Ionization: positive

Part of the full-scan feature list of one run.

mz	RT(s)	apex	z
186.973	23	2.4e2	-
186.975	40	2.5e2	-
200.972	43	5.0e2	-
384.926	43	2.9e2	-
114.990	43	2.2e2	-
383.929	43	2.0e2	-
182.958	43	1.2e3	-
223.985	43	1.1e3	-
112.006	43	6.5e2	-
184.960	43	5.5e2	1
183.963	43	5.3e2	-
225.987	43	4.7e2	1
640.883	43	3.6e2	1
128.020	43	3.5e2	-
382.928	43	3.5e2	-
400.906	43	3.1e2	1
151.036	43	3.1e2	-
642.867	43	2.9e2	-
328.897	43	2.7e2	-
268.948	43	2.4e2	-
110.679	43	2.3e2	-
110.766	43	2.0e2	-
198.937	44	1.0e3	1
110.318	44	4.2e2	-
224.990	44	4.1e2	-
214.917	44	3.6e2	-
312.919	44	3.6e2	1
556.861	44	2.7e2	-
639.885	44	2.5e2	-
202.972	44	2.1e2	1
111.010	44	5.9e2	-
125.987	44	4.4e2	-
398.905	44	3.6e2	-
442.879	44	3.5e2	1
426.900	44	2.1e2	-
131.127	45	7.1e2	-
114.104	45	3.4e2	-
146.167	45	2.4e2	-
320.864	46	1.7e3	1
336.845	46	6.1e2	-
404.829	46	2.9e2	-
488.792	47	3.0e2	-
290.846	47	2.3e3	-
380.768	47	6.7e2	-
716.622	47	3.9e2	-
548.694	47	3.7e2	-
382.766	47	2.7e2	-
206.885	48	1.4e3	-
122.924	48	9.9e2	-
542.735	48	9.4e2	-
292.847	48	8.4e2	-
458.772	48	7.1e2	-
544.735	48	4.4e2	-
208.885	48	4.3e2	-
460.773	48	4.0e2	-
124.924	48	2.1e2	-
292.934	48	1.2e3	-
628.785	48	7.3e2	-
378.980	49	1.9e3	-
210.972	49	6.2e2	-
222.030	49	3.1e2	-
224.987	49	2.9e2	-
296.066	49	2.6e2	-
213.076	49	2.3e2	-
185.032	50	1.2e3	-
175.118	50	9.2e2	-
171.017	50	4.0e2	-
104.101	50	1.0e3	-
147.074	50	8.4e2	-
240.866	50	4.7e2	-
133.060	50	4.6e2	-
104.353	50	4.4e2	-
104.405	50	3.9e2	-
139.916	50	3.5e2	-
341.818	50	3.4e2	-
442.770	50	3.2e2	-
543.723	50	3.1e2	-
105.111	50	3.0e2	-
130.045	51	9.6e2	-
184.074	51	2.3e2	-
212.847	51	2.3e2	-
252.973	51	6.3e2	-
148.061	51	5.5e2	-
215.017	51	2.5e2	-
353.926	51	2.2e2	-
138.055	53	5.8e2	1
353.085	53	2.9e2	-
263.015	54	7.5e2	1
383.078	54	5.7e2	-
513.966	55	2.8e3	1
988.980	55	5.5e2	1
622.084	55	3.3e2	-
475.176	55	2.2e2	-
935.041	55	3.8e2	1
645.167	55	3.3e2	1
396.050	56	2.5e3	-
476.011	56	1.9e3	1
398.053	56	6.7e2	1
397.059	56	5.7e2	-
504.171	56	5.4e2	-
490.163	56	4.3e2	-
951.028	56	3.6e2	1
570.116	56	1.1e3	-
783.105	56	7.2e2	1
745.146	56	6.3e2	1
308.088	57	1.5e3	-
277.032	57	3.6e2	-
309.095	57	3.1e2	-
118.087	57	3.8e2	-
555.133	58	4.9e2	-
584.129	58	9.1e2	-
571.108	58	4.5e2	1
557.119	58	2.8e2	-
438.058	58	2.6e2	1
833.109	58	2.5e2	1
244.092	58	2.4e2	-
665.179	58	2.1e2	-
358.096	59	2.6e3	1
196.043	59	1.7e3	1
585.116	59	1.2e3	1
568.181	59	8.5e2	1
553.122	59	8.5e2	-
116.066	59	8.3e2	-
612.173	59	4.6e2	1
473.165	59	3.7e2	1
505.164	59	3.5e2	1
802.148	59	3.1e2	1
614.130	59	3.1e2	-
913.068	59	2.9e2	1
554.137	59	2.8e2	-
344.085	59	2.4e2	-
795.154	59	2.2e2	-
681.148	59	2.1e2	1
460.029	59	2.0e2	1
146.064	59	3.3e2	-
931.034	59	2.1e2	1
968.989	60	6.0e2	1
836.100	60	4.4e2	1
954.982	60	2.1e2	-
493.979	62	3.7e2	-
324.970	70	7.3e2	1
396.992	70	2.9e2	-
231.975	71	2.8e2	-
143.960	77	3.5e2	-
118.085	78	6.2e2	-
718.039	78	4.5e2	-
182.031	78	2.8e2	-
344.086	78	2.5e2	-
356.157	78	2.2e2	-
704.022	78	2.2e2	1
479.961	79	4.8e2	1
348.072	79	3.3e2	-
130.086	79	2.9e2	-
150.059	85	3.1e2	1
310.087	86	5.0e2	-
340.085	86	2.2e2	-
308.079	87	2.8e3	-
309.094	87	9.2e2	-
179.049	87	4.1e2	-
289.982	88	2.7e2	1
745.146	89	3.5e2	-
482.110	89	2.1e2	1
664.123	89	2.0e2	-
437.977	89	2.4e2	-
440.983	90	7.8e2	1
393.987	90	2.3e2	-
686.009	90	1.4e3	1
690.006	90	2.3e2	-
683.001	91	4.3e2	1
443.995	91	2.2e2	-
795.156	92	5.9e2	1
396.057	92	4.3e2	1
358.095	93	2.2e3	1
196.041	93	2.0e3	-
931.034	93	1.1e3	1
396.054	93	4.2e2	1
198.043	93	4.0e2	1
851.078	93	3.7e2	1
197.048	93	3.7e2	-
130.042	93	2.3e2	-
438.055	93	2.3e2	-
928.029	93	3.9e2	1
132.048	93	2.2e2	-
146.064	94	4.4e2	1
476.014	94	2.1e2	-
493.977	95	1.5e3	1
491.979	95	4.0e2	1
414.021	95	2.9e2	1
411.012	95	2.9e2	1
497.972	95	2.2e2	-
732.054	96	2.3e2	1
968.996	96	2.5e2	1
215.961	100	2.4e2	1
213.966	100	5.2e2	-
254.991	100	4.8e2	1
256.978	101	3.3e2	-
184.987	104	2.3e2	-
143.960	104	3.8e2	1
332.134	107	7.7e2	1
217.974	110	4.4e2	-
